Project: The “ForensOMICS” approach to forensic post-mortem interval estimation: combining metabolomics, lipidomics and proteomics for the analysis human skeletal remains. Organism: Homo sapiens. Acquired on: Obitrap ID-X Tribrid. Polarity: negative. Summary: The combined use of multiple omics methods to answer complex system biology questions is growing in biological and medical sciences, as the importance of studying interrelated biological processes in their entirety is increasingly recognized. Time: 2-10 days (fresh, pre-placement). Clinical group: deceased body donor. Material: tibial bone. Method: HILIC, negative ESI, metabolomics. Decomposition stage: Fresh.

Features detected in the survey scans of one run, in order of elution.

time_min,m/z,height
3.39,723.539,2.1e5
3.39,592.295,1.9e5
3.39,569.334,1.9e5
3.39,433.343,1.8e5
3.39,452.921,1.8e5
3.39,729.623,1.7e5
3.39,517.388,1.6e5
3.39,681.455,1.4e5
3.39,807.559,1.3e5
3.39,951.783,1.2e5
3.39,707.507,1.2e5
3.39,735.502,1.1e5
3.39,963.673,1.1e5
3.39,422.111,9.9e4
3.39,455.248,9.3e4
3.39,897.625,9.3e4
3.39,737.518,9.1e4
3.39,863.622,9.0e4
3.39,549.195,8.3e4
3.39,825.606,8.2e4
3.39,397.087,8.0e4
3.39,989.688,7.5e4
3.39,643.531,7.4e4
3.39,686.428,6.8e4
3.39,1019.699,6.7e4
3.39,1037.708,6.6e4
3.39,866.641,6.6e4
3.39,869.594,6.6e4
3.39,587.414,6.3e4
3.39,403.164,6.0e4
3.39,688.390,6.0e4
3.39,871.612,5.9e4
3.39,377.243,5.9e4
3.39,733.488,5.8e4
3.39,837.568,5.8e4
3.39,477.156,5.8e4
3.39,659.466,5.7e4
3.39,377.300,5.5e4
3.39,461.362,5.3e4
3.39,582.400,5.3e4
3.39,739.498,5.1e4
3.39,1036.695,5.0e4
3.39,797.573,4.9e4
3.39,913.672,4.9e4
3.39,878.641,4.8e4
3.39,572.341,4.8e4
3.39,921.626,4.7e4
3.39,741.473,4.7e4
3.39,404.289,4.5e4
3.39,688.578,4.5e4
3.39,589.515,4.5e4
3.39,625.260,4.5e4
3.39,684.424,4.3e4
3.39,377.294,4.3e4
3.39,452.310,4.2e4
3.40,505.355,1.7e5
3.40,510.387,6.1e4
3.40,753.156,4.3e4
3.41,390.890,8.3e4
3.41,643.476,6.5e4
3.41,650.456,6.0e4
3.41,591.354,4.8e4
3.41,452.860,4.8e4
3.41,782.582,4.5e4
3.41,988.679,4.2e4
3.42,675.459,2.2e5
3.42,541.373,2.0e5
3.42,808.600,1.3e5
3.42,772.483,1.1e5
3.42,865.637,1.0e5
3.42,481.350,9.0e4
3.42,846.613,8.4e4
3.42,499.354,7.8e4
3.42,742.473,7.7e4
3.42,482.331,7.6e4
3.42,834.577,6.5e4
3.42,411.268,6.3e4
3.42,469.271,5.9e4
3.42,771.480,4.9e4
3.42,619.387,4.8e4
3.42,1009.675,4.6e4
3.42,951.672,4.2e4
3.43,717.469,2.1e5
3.43,509.383,1.9e5
3.43,691.451,8.7e4
3.43,415.232,8.2e4
3.43,807.525,5.9e4
3.43,715.454,5.4e4
3.43,778.552,5.2e4
3.44,372.310,1.9e5
3.44,531.344,1.6e5
3.44,362.281,1.6e5
3.44,726.480,1.1e5
3.44,558.363,1.0e5
3.44,746.504,9.9e4
3.44,959.736,9.8e4
3.44,509.349,9.2e4
3.44,613.430,7.3e4
3.44,633.341,6.8e4
3.44,779.493,6.3e4
